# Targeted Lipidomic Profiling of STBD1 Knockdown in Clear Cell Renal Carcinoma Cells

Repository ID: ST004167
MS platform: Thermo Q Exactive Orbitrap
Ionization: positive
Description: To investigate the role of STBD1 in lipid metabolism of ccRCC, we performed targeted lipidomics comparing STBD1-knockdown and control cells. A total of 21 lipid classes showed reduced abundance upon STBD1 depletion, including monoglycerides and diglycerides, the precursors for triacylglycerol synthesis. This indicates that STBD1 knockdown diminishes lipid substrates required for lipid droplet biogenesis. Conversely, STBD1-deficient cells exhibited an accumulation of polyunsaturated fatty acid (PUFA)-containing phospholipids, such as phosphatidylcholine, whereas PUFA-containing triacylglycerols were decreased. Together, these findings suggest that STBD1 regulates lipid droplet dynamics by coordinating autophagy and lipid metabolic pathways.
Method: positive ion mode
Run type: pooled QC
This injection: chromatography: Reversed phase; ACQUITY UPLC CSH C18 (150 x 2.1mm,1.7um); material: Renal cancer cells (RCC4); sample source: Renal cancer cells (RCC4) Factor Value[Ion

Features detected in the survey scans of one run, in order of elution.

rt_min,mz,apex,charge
16.07,964.832,1.7e5,-
16.07,956.864,1.1e5,-
16.07,992.860,9.7e4,-
16.07,339.289,9.6e4,-
16.07,1523.987,8.9e4,1
16.07,425.198,8.8e4,-
16.07,915.822,8.7e4,1
16.07,1007.883,8.0e4,-
16.07,1476.993,7.0e4,-
16.07,1497.972,6.1e4,-
16.07,228.195,5.5e4,-
16.07,890.730,5.2e4,-
16.07,276.196,5.0e4,-
16.10,1475.069,6.0e5,1
16.10,953.757,5.2e5,1
16.10,1458.043,4.8e5,1
16.10,1000.832,3.8e5,1
16.10,1449.054,3.4e5,1
16.10,974.817,3.1e5,1
16.10,1480.025,3.1e5,1
16.10,1427.993,2.1e5,1
16.10,1026.848,1.5e5,1
16.10,1502.005,1.3e5,1
16.10,943.717,1.2e5,-
16.10,1098.922,1.2e5,-
16.10,944.719,1.1e5,-
16.10,1072.905,1.1e5,-
16.10,979.772,1.1e5,-
16.10,962.816,8.4e4,1
16.10,523.601,7.2e4,-
16.10,538.538,5.6e4,-
16.10,485.468,4.0e4,-
16.13,839.710,6.8e5,1
16.13,813.694,6.6e5,1
16.13,1005.788,1.2e5,1
16.13,685.650,1.0e5,-
16.13,1471.958,9.0e4,1
16.13,855.684,8.1e4,-
16.13,1449.974,7.4e4,1
16.13,537.488,6.7e4,-
